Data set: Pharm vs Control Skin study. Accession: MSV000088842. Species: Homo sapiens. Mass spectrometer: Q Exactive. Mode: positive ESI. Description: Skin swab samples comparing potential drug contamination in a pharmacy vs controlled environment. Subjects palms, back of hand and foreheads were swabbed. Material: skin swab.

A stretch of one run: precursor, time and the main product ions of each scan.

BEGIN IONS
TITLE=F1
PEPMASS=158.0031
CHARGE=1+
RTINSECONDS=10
78.9973 119
86.0163 44
97.0077 336
106.9921 708
125.0026 999
130.0081 75
133.8711 41
148.0192 66
END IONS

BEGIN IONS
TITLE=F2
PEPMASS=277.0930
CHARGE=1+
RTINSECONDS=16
110.0713 17
121.0397 574
134.0710 24
135.0554 26
139.0504 201
160.0868 24
161.0824 744
162.0663 140
173.0826 72
179.0448 24
186.0663 36
187.0979 68
188.0818 33
189.1138 16
193.0975 15
213.0775 62
214.0607 24
215.0930 40
231.0890 21
232.0721 19
241.0723 110
259.0829 634
277.0918 999
END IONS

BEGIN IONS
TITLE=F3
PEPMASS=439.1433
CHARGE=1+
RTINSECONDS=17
91.8918 17
96.9218 122
160.0273 27
190.0391 30
277.0900 327
286.1214 23
300.1923 22
439.1426 999
END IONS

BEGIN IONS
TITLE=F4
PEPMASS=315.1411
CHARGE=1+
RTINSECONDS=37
146.1807 81
149.0595 146
214.0129 76
297.1308 93
315.1425 999
END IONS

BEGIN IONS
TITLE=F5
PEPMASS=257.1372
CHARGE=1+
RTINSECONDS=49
89.0600 54
90.0632 56
95.0495 97
99.0444 66
111.0809 71
123.0805 90
193.0859 84
239.0910 72
239.1278 125
240.2176 56
257.1363 999
END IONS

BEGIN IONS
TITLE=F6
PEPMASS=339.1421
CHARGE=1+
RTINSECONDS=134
52.0585 39
72.0811 96
91.8923 63
99.0442 53
107.9083 51
110.1422 59
115.0867 77
129.1027 55
141.1703 55
238.9932 61
275.9947 51
279.1206 79
321.1322 130
339.1419 999
END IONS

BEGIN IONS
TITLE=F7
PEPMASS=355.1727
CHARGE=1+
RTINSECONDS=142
95.0493 100
99.0441 86
142.1446 69
149.0598 80
165.0906 76
176.1184 67
193.0505 102
210.9370 64
238.2216 68
304.7933 76
314.0810 106
337.1710 68
355.1738 999
END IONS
